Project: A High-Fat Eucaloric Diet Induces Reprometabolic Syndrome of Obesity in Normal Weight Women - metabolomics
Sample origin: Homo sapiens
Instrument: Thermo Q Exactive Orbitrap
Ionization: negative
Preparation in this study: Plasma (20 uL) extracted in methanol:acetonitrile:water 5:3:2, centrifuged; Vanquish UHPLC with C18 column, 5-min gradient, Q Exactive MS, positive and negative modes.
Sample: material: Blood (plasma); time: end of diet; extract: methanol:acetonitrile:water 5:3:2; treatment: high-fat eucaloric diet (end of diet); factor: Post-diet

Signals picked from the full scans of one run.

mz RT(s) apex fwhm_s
155.045 33 9.0e4 8
154.918 33 7.2e4 3
208.867 33 3.8e5 3
274.105 33 3.0e5 4
300.005 33 2.4e5 5
74.939 33 2.0e5 3
152.046 33 2.0e5 7
159.844 33 1.9e5 3
256.015 33 1.8e5 5
98.972 33 1.8e5 3
368.985 33 1.7e5 4
129.029 33 1.7e5 10
185.949 33 1.6e5 4
131.001 33 1.5e5 5
149.011 33 1.5e5 5
383.485 33 1.4e5 2
227.984 33 1.4e5 4
193.035 33 1.3e5 4
161.011 33 1.3e5 6
340.000 33 1.2e5 4
351.977 33 1.2e5 3
172.027 33 1.2e5 5
196.894 33 1.1e5 5
178.858 33 1.0e5 4
177.859 33 9.1e4 3
188.023 33 8.2e4 3
370.980 33 7.8e4 1
332.479 33 7.7e4 3
539.949 33 7.6e4 2
156.040 33 6.9e4 5
176.022 33 6.2e4 3
245.043 33 5.0e4 2
125.945 33 3.7e5 3
174.946 33 3.2e5 3
78.917 33 2.6e5 4
106.921 33 2.3e5 3
108.918 33 2.1e5 3
91.965 33 1.5e5 3
200.973 33 1.3e5 4
138.030 33 1.1e5 5
217.083 33 1.1e5 4
190.038 33 7.1e4 3
300.985 33 4.6e4 2
176.928 33 4.5e4 2
354.986 34 4.0e5 2
250.976 34 3.9e5 3
123.948 34 3.8e5 3
329.483 34 3.8e5 2
199.969 34 3.5e5 3
377.957 34 3.5e5 3
462.990 34 3.3e5 3
80.915 34 2.9e5 3
342.987 34 2.9e5 3
85.999 34 2.8e5 4
299.986 34 2.7e5 3
407.990 34 2.3e5 2
409.986 34 2.2e5 3
149.044 34 2.1e5 3
305.977 34 2.1e5 3
463.988 34 2.0e5 2
331.481 34 2.0e5 2
327.486 34 1.9e5 2
357.982 34 1.8e5 2
358.980 34 1.7e5 3
489.491 34 1.6e5 2
384.484 34 1.6e5 2
201.802 34 1.6e5 3
432.975 34 1.6e5 3
461.992 34 1.5e5 2
208.934 34 1.5e5 3
124.990 34 1.4e5 4
435.490 34 1.3e5 2
515.992 34 1.3e5 2
252.973 34 1.2e5 3
498.990 34 1.1e5 2
177.040 34 9.7e4 3
417.946 34 9.5e4 2
170.056 34 9.3e4 4
156.983 34 8.9e4 4
308.099 34 8.7e4 3
174.051 34 8.1e4 2
275.481 34 7.8e4 2
447.982 34 7.7e4 3
437.487 34 7.7e4 2
434.492 34 7.5e4 2
150.030 34 7.4e4 5
357.994 34 7.3e4 2
395.967 34 7.0e4 2
485.979 34 7.0e4 1
307.115 34 6.3e4 2
226.004 34 5.0e4 2
356.983 34 4.0e5 3
288.998 34 3.8e5 6
246.982 34 3.4e5 3
328.485 34 3.2e5 3
330.482 34 3.1e5 3
355.985 34 3.1e5 2
464.986 34 2.0e5 3
147.029 34 2.0e5 6
460.993 34 1.7e5 3
490.490 34 1.5e5 2
415.948 34 1.2e5 3
517.990 34 1.1e5 2
375.985 34 9.4e4 3
434.972 34 9.0e4 2
436.487 34 8.9e4 2
110.916 34 8.6e4 2
458.996 34 7.8e4 2
421.481 34 6.9e4 2
178.949 34 5.9e4 2
382.486 34 1.9e5 2
290.993 34 1.6e5 4
116.003 34 1.4e5 3
349.006 34 1.3e5 2
190.892 34 1.2e5 2
369.983 34 1.1e5 4
204.070 34 1.0e5 5
688.998 34 9.6e4 3
302.982 34 9.2e4 2
210.931 34 8.5e4 3
346.056 34 7.8e4 1
176.858 34 6.3e4 3
487.975 34 5.3e4 2
215.009 34 4.1e4 3
130.888 35 3.5e5 2
128.891 35 3.4e5 2
157.862 35 3.2e5 2
160.061 35 2.3e5 3
182.031 35 2.2e5 2
191.055 35 2.0e5 3
176.836 35 1.9e5 2
200.931 35 1.9e5 1
96.921 35 1.8e5 3
286.026 35 1.8e5 2
132.885 35 1.5e5 2
180.859 35 1.4e5 3
198.934 35 1.3e5 2
222.010 35 1.2e5 1
168.831 35 1.1e5 2
189.040 35 1.1e5 2
174.860 35 1.1e5 4
192.889 35 1.0e5 2
224.007 35 1.0e5 3
140.009 35 7.9e4 2
118.000 35 7.3e4 3
169.006 35 6.1e4 2
152.001 35 4.6e4 2
195.050 35 4.1e5 3
154.868 35 3.4e5 3
130.050 35 3.1e5 2
156.924 35 2.9e5 3
439.928 35 2.9e5 2
156.865 35 2.5e5 3
165.040 35 2.5e5 4
167.833 35 2.3e5 2
124.014 35 2.3e5 2
181.000 35 1.9e5 1
167.996 35 1.8e5 3
151.873 35 1.7e5 3
463.954 35 1.4e5 3
724.975 35 1.3e5 3
90.018 35 1.2e5 3
139.025 35 1.2e5 2
125.000 35 1.1e5 1
112.014 35 9.8e4 2
121.013 35 8.1e4 1
366.985 35 7.9e4 3
126.018 35 7.4e4 5
158.938 35 7.4e4 2
726.973 35 7.4e4 2
212.887 35 7.2e4 2
760.951 35 7.0e4 2
97.003 35 6.9e4 4
140.011 35 6.6e4 1
122.974 35 6.4e4 2
173.842 35 5.8e4 2
443.921 35 5.6e4 3
786.974 35 5.6e4 3
343.047 35 5.2e4 2
114.030 35 4.9e4 2
118.013 35 4.5e4 3
159.040 35 4.2e4 2
80.024 35 3.8e4 3
266.947 35 3.9e5 1
401.954 35 3.9e5 2
296.038 35 3.8e5 2
125.034 35 3.6e5 6
139.870 35 3.3e5 1
199.010 35 2.9e5 2
548.000 35 2.8e5 1
206.031 35 2.7e5 2
91.002 35 2.7e5 3
112.998 35 2.6e5 2
226.976 35 2.2e5 4
217.003 35 2.0e5 2
264.998 35 2.0e5 1
201.025 35 1.9e5 2
140.045 35 1.7e5 7
172.946 35 1.6e5 1
134.035 35 1.6e5 8
